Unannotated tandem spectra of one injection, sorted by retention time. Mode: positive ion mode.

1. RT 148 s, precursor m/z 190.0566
80.0000 / 9
94.0190 / 11
95.0034 / 16
107.0293 / 29
108.0008 / 28
109.0088 / 9
117.0162 / 8
118.0229 / 8
122.0192 / 10
126.0150 / 10
130.0256 / 13
133.0137 / 35
134.0206 / 8
144.0442 / 83
145.0494 / 21
146.0237 / 47
146.0593 / 9
147.0317 / 37
148.0393 / 27
160.0419 / 12
162.0580 / 20
165.0219 / 30
172.0440 / 13
173.0502 / 11
174.0575 / 8
187.0695 / 9
188.0775 / 100
190.0575 / 41

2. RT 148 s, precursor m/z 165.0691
88.9912 / 10
91.0066 / 6
94.0184 / 12
95.9984 / 16
106.0219 / 5
107.0163 / 14
108.0003 / 7
108.0247 / 25
109.0340 / 9
120.0036 / 5
120.0385 / 7
121.0352 / 100
122.0197 / 16
122.0429 / 91
123.0264 / 5
123.0489 / 9
126.0026 / 7
131.0224 / 6
132.0291 / 11
133.0380 / 6
135.0540 / 6
136.0377 / 9
146.0230 / 9
147.0553 / 14
148.0399 / 10
149.0699 / 6
163.0897 / 22
165.0686 / 15

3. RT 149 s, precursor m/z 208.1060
120.0407 / 13
121.0353 / 28
122.0190 / 33
122.0552 / 16
134.0210 / 11
136.0374 / 34
136.0741 / 25
137.0580 / 19
138.0170 / 10
146.0242 / 9
147.0308 / 9
147.0674 / 24
148.0392 / 14
148.0755 / 20
150.0556 / 61
151.0600 / 9
160.0422 / 17
162.0573 / 14
164.0374 / 10
164.0738 / 12
165.0812 / 53
166.0866 / 11
188.0396 / 9
190.0571 / 10
190.0931 / 16
206.0538 / 17
206.0889 / 15
208.1063 / 100

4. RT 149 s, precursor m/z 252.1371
98.0508 / 19
118.0232 / 21
120.0401 / 20
131.0204 / 19
132.0072 / 19
132.0399 / 19
136.0372 / 29
145.0394 / 28
146.0244 / 100
147.0270 / 22
148.0387 / 20
150.0570 / 19
159.0219 / 36
159.0580 / 29
160.0297 / 50
161.0363 / 94
173.0387 / 80
174.0238 / 25
185.0407 / 53
187.0568 / 76
189.0368 / 21
215.0559 / 80
233.0690 / 23
238.0636 / 34
250.0834 / 22
250.1216 / 20
250.1562 / 21
252.1375 / 28

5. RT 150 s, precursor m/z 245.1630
83.9949 / 32
86.0480 / 100
107.0292 / 13
108.0011 / 26
120.0395 / 14
122.0196 / 15
123.0025 / 13
134.0213 / 15
136.0359 / 11
144.0443 / 11
158.0613 / 17
160.0403 / 11
174.0585 / 14
184.0465 / 13
186.0599 / 22
187.0661 / 12
188.0753 / 12
198.0276 / 19
198.0630 / 11
200.0420 / 11
200.0782 / 14
202.0577 / 14
214.0592 / 47
226.0624 / 13
229.0840 / 28
231.0656 / 14
243.0915 / 20
243.1259 / 11

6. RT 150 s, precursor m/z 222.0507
108.0012 / 5
120.0034 / 7
120.0390 / 7
121.0120 / 4
122.0193 / 16
133.0136 / 59
134.0207 / 21
144.0440 / 10
146.0242 / 12
147.0300 / 5
148.0038 / 10
148.0400 / 100
149.0429 / 9
158.0259 / 20
159.0327 / 4
160.0411 / 4
165.0328 / 4
176.0394 / 72
177.0429 / 6

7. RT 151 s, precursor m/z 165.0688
79.9994 / 7
88.9911 / 13
91.0071 / 7
94.0178 / 9
95.9980 / 9
107.0188 / 13
108.0245 / 22
109.0096 / 5
109.0313 / 7
120.0024 / 7
120.0396 / 12
121.0351 / 88
122.0204 / 18
122.0430 / 100
123.0266 / 6
123.0472 / 9
126.0021 / 8
131.0201 / 5
132.0289 / 16
133.0376 / 11
134.0218 / 9
136.0376 / 13
146.0241 / 8
147.0550 / 11
148.0374 / 11
149.0722 / 8
163.0899 / 16
165.0695 / 16

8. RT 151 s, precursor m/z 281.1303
95.9983 / 18
110.0212 / 5
116.9910 / 7
120.0398 / 18
121.0474 / 19
122.0190 / 5
136.0385 / 5
144.0443 / 4
144.9921 / 37
148.0398 / 8
149.0251 / 8
151.0435 / 5
153.0668 / 10
165.0692 / 6
166.0541 / 10
177.0237 / 45
178.0256 / 9
187.0668 / 5
190.0581 / 6
206.0298 / 8
221.0556 / 100
222.0583 / 17
233.1412 / 14
235.1224 / 7
264.1001 / 4
279.1182 / 7
279.1514 / 21
281.1261 / 10

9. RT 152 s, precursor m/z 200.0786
79.0042 / 11
103.0095 / 20
105.0001 / 3
105.0259 / 100
106.0289 / 7
200.0790 / 11

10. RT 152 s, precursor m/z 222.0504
108.0013 / 6
120.0034 / 7
120.0393 / 6
122.0186 / 16
125.0304 / 5
133.0138 / 53
134.0211 / 22
136.0358 / 7
144.0442 / 12
144.9925 / 7
146.0236 / 17
147.0317 / 7
148.0045 / 13
148.0398 / 100
149.0429 / 11
150.0545 / 6
158.0261 / 19
159.0331 / 6
160.0416 / 10
162.0573 / 7
164.0733 / 6
174.0594 / 12
176.0393 / 59
176.0756 / 7
177.0249 / 6
177.0433 / 7
220.0710 / 6
220.1080 / 7

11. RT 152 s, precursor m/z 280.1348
116.9920 / 6
120.0400 / 3
144.9918 / 39
145.9943 / 4
149.0237 / 6
177.0234 / 54
178.0275 / 6
206.0302 / 11
221.0555 / 100
222.0590 / 12
278.1199 / 4

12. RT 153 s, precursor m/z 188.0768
94.0183 / 7
95.0032 / 11
107.0291 / 22
108.0010 / 3
117.0162 / 4
122.0190 / 10
125.0073 / 3
130.0252 / 6
131.0331 / 6
132.0420 / 13
133.0137 / 6
134.0209 / 4
134.0583 / 6
144.0441 / 62
145.0489 / 11
146.0251 / 8
147.0316 / 11
148.0383 / 7
158.0619 / 4
159.0580 / 3
160.0420 / 11
160.0778 / 4
161.0487 / 17
162.0576 / 8
172.0439 / 10
173.0514 / 9
186.0609 / 5
188.0774 / 100

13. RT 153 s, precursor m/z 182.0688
91.0073 / 31
93.0104 / 24
105.0258 / 42
106.0213 / 26
108.0012 / 26
109.0088 / 24
110.0171 / 57
118.0229 / 25
121.0339 / 21
122.0184 / 35
122.0425 / 42
124.0344 / 59
134.0410 / 21
134.0569 / 23
135.0535 / 100
136.0378 / 65
136.0592 / 46
138.0262 / 34
138.0512 / 38
139.0204 / 38
147.0319 / 58
150.0203 / 25
150.0566 / 30
162.0582 / 60
165.0794 / 23
168.0365 / 52
180.0717 / 61
180.1052 / 36

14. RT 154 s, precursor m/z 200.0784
79.0039 / 13
80.9844 / 4
95.0030 / 3
98.9286 / 6
103.0097 / 15
104.0117 / 4
104.9998 / 3
105.0256 / 100
106.0272 / 9
120.0393 / 4
135.0661 / 3
144.0459 / 6
154.0295 / 3
157.0517 / 3
158.0603 / 7
159.0328 / 3
160.0407 / 6
172.0804 / 4
174.0593 / 4
183.0370 / 5
184.0444 / 5
186.0605 / 4
187.0688 / 31
198.0632 / 8
200.0790 / 22

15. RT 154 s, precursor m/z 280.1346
95.9995 / 4
96.0344 / 4
116.9916 / 5
120.0398 / 8
121.0417 / 5
136.0382 / 5
137.0341 / 5
144.9918 / 43
148.0405 / 4
149.0244 / 7
162.0569 / 4
165.0689 / 7
166.0529 / 4
176.0393 / 5
177.0233 / 56
178.0274 / 6
190.0564 / 4
204.0731 / 4
205.0762 / 4
206.0303 / 13
221.0555 / 100
222.0592 / 11
232.0731 / 6
260.1056 / 4
278.0850 / 4
278.1186 / 8
278.1562 / 6
280.1328 / 7

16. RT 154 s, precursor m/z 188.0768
92.0021 / 4
94.0185 / 7
95.0025 / 8
106.0216 / 4
107.0292 / 19
108.0010 / 6
118.0230 / 6
122.0196 / 10
130.0249 / 8
131.0339 / 4
132.0420 / 8
133.0140 / 6
134.0570 / 7
144.0437 / 62
145.0482 / 14
146.0237 / 8
146.0580 / 6
147.0316 / 15
148.0393 / 8
159.0559 / 4
160.0412 / 13
161.0491 / 9
162.0565 / 7
172.0427 / 10
173.0511 / 8
174.0557 / 5
186.0614 / 5
188.0771 / 100

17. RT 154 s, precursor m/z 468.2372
70.0119 / 56
83.9954 / 26
86.0481 / 30
98.0504 / 31
102.0093 / 24
110.0276 / 53
115.0447 / 57
120.0395 / 42
129.0637 / 24
147.0406 / 20
155.0463 / 22
156.0418 / 31
156.0672 / 39
163.0051 / 93
172.0764 / 33
181.0658 / 25
183.1185 / 25
190.0569 / 20
193.0199 / 29
195.0577 / 27
197.0993 / 41
209.0649 / 43
229.1280 / 44
244.1049 / 22
262.0908 / 19
465.1871 / 38
465.2236 / 37
466.1902 / 100

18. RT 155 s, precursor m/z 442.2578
70.0126 / 30
86.0482 / 28
110.0278 / 19
120.0397 / 13
127.0466 / 47
129.0637 / 16
136.0377 / 13
154.0884 / 14
155.0466 / 100
156.0476 / 13
163.0059 / 16
166.0547 / 12
169.1008 / 91
175.0771 / 19
183.1174 / 11
186.0831 / 15
190.0585 / 12
195.0582 / 21
197.0994 / 43
226.1307 / 24
244.0740 / 11
246.0879 / 11
254.1281 / 22
268.1414 / 14
272.1408 / 60
329.1681 / 25
439.1806 / 17
440.1696 / 59

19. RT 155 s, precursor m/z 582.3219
70.0125 / 36
86.0473 / 34
110.0273 / 49
115.0433 / 22
120.0404 / 21
127.0466 / 47
129.0627 / 34
150.0568 / 20
155.0465 / 100
156.0449 / 26
163.0059 / 44
169.1015 / 32
177.0231 / 47
195.0585 / 45
197.1007 / 38
211.1160 / 21
226.0943 / 57
226.1297 / 24
244.1057 / 29
254.1278 / 35
272.1407 / 50
311.1544 / 23
329.1655 / 48
357.1587 / 23
472.2334 / 35
579.2413 / 54
580.2355 / 87
582.3198 / 58

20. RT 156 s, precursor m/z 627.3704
70.0126 / 18
86.0480 / 21
155.0471 / 18
163.0059 / 21
169.1008 / 39
177.0232 / 19
183.1187 / 36
197.1001 / 70
198.0997 / 14
199.0791 / 17
211.1168 / 52
215.1120 / 15
217.0923 / 100
244.1057 / 66
294.1611 / 20
310.1955 / 27
312.1754 / 78
318.1499 / 57
383.2549 / 18
393.2409 / 19
411.2516 / 80
412.2528 / 19
528.2996 / 27
624.2368 / 26
624.3252 / 20
625.2414 / 34
625.3282 / 14
627.3690 / 85

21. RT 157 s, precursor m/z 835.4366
127.0464 / 9
155.0464 / 12
163.0060 / 12
177.0232 / 10
244.1050 / 7
268.1086 / 5
283.1204 / 4
325.1714 / 4
380.1871 / 4
394.2341 / 8
414.1909 / 6
422.2321 / 8
454.2200 / 5
511.2462 / 36
512.2538 / 12
535.2843 / 4
550.2605 / 6
553.2947 / 10
554.2954 / 3
568.2726 / 18
569.2721 / 5
592.3090 / 4
760.4033 / 4
832.3259 / 10
832.3943 / 6
833.3588 / 8
833.4119 / 8
835.4384 / 100

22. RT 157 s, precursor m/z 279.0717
92.0024 / 22
95.0132 / 4
107.0169 / 4
108.0009 / 61
109.0050 / 5
110.0172 / 5
120.0400 / 23
122.0305 / 8
123.0363 / 4
124.0466 / 100
125.0496 / 7
144.9923 / 6
149.0715 / 5
155.9767 / 46
156.9791 / 5
166.0542 / 5
177.0234 / 8
183.1189 / 4
186.0031 / 19
190.0575 / 4
204.0162 / 52
204.0752 / 4
205.0207 / 4
213.0867 / 20
218.0911 / 5
221.0558 / 17
277.1396 / 4
279.0726 / 10

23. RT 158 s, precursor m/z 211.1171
70.0123 / 35
86.0478 / 31
98.0149 / 20
108.0016 / 9
114.0487 / 22
120.0405 / 9
121.0414 / 15
122.0202 / 7
135.0528 / 9
136.0383 / 8
136.0728 / 10
137.0324 / 10
137.0698 / 8
138.0898 / 38
145.0386 / 9
149.0714 / 10
150.0196 / 16
153.0314 / 19
154.0387 / 100
155.0436 / 13
155.1192 / 16
161.0738 / 21
164.0376 / 8
164.0725 / 7
167.0330 / 8
183.1179 / 32
185.0399 / 12
211.1169 / 44

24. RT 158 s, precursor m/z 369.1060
116.9920 / 8
144.9920 / 54
145.9956 / 5
149.0244 / 8
177.0233 / 100
178.0269 / 11

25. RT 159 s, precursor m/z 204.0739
80.9840 / 55
107.0300 / 16
120.0393 / 45
122.0197 / 32
130.0259 / 19
132.0409 / 17
134.0586 / 25
136.0372 / 20
144.0438 / 27
146.0222 / 19
147.0324 / 30
148.0403 / 27
158.0630 / 23
159.0587 / 16
160.0416 / 71
161.0477 / 35
163.0662 / 21
173.0521 / 16
174.0594 / 20
176.0399 / 16
176.0846 / 70
186.0622 / 21
187.0684 / 43
188.0725 / 22
189.0490 / 16
202.0600 / 25
202.0948 / 69
204.0744 / 100

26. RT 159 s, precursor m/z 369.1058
116.9920 / 10
144.9920 / 55
145.9954 / 5
149.0240 / 10
177.0234 / 100
178.0271 / 11

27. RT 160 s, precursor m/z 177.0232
88.9903 / 37
94.0184 / 14
106.0217 / 18
107.0289 / 18
110.0164 / 37
116.9923 / 18
120.0397 / 82
121.0434 / 13
122.0188 / 17
130.0258 / 13
132.0419 / 37
133.0134 / 26
133.0398 / 18
133.9997 / 14
134.0211 / 100
134.0573 / 13
135.0268 / 18
145.0394 / 19
146.0473 / 15
147.0312 / 30
148.0397 / 51
149.0217 / 22
149.0725 / 14
159.0594 / 25
160.0655 / 38
162.0567 / 15
175.0922 / 36
177.0251 / 29

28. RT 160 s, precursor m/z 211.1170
70.0123 / 66
71.9921 / 14
98.0147 / 13
114.0494 / 60
121.0347 / 22
122.0423 / 14
124.0008 / 8
135.0535 / 15
136.0616 / 57
137.0691 / 71
138.0897 / 55
145.0386 / 14
149.0716 / 30
150.0788 / 11
153.0294 / 8
154.0389 / 68
155.1203 / 8
159.0573 / 9
160.0657 / 35
161.0712 / 9
163.0910 / 7
166.0905 / 14
173.0766 / 8
175.0913 / 29
183.1186 / 30
193.1038 / 33
194.0903 / 10
211.1174 / 100

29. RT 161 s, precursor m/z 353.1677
80.9834 / 15
84.0318 / 14
98.0507 / 90
112.0694 / 13
120.0392 / 18
136.0366 / 15
147.0084 / 15
158.0829 / 18
163.0051 / 37
163.0892 / 14
164.0384 / 12
179.0873 / 14
181.0659 / 19
181.1392 / 100
191.0882 / 20
192.0744 / 12
193.0693 / 14
193.1415 / 33
205.0699 / 13
207.0852 / 54
219.0871 / 39
247.0847 / 25
297.1167 / 20
308.1119 / 13
336.1407 / 47
338.1263 / 12
351.1550 / 25
353.1670 / 49

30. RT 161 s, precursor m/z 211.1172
70.0124 / 79
71.9923 / 21
98.0144 / 15
110.0172 / 7
111.9960 / 8
114.0491 / 64
121.0352 / 7
127.0463 / 9
136.0616 / 23
137.0697 / 24
138.0900 / 71
139.0932 / 6
145.0395 / 7
149.0724 / 9
152.0341 / 8
153.0303 / 12
154.0391 / 78
155.0409 / 6
155.1195 / 10
160.0668 / 12
161.0719 / 6
164.0411 / 7
166.0891 / 16
175.0913 / 8
183.1194 / 24
193.1043 / 12
194.0891 / 10
211.1178 / 100

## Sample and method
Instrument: impact HD
Material: ground coffee culture extract
Run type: medium control
Time: day 0
Extract: 50% methanol in water
Project: Paenibacillus and Pseudomonas | coffee culture | MS POS
Accession: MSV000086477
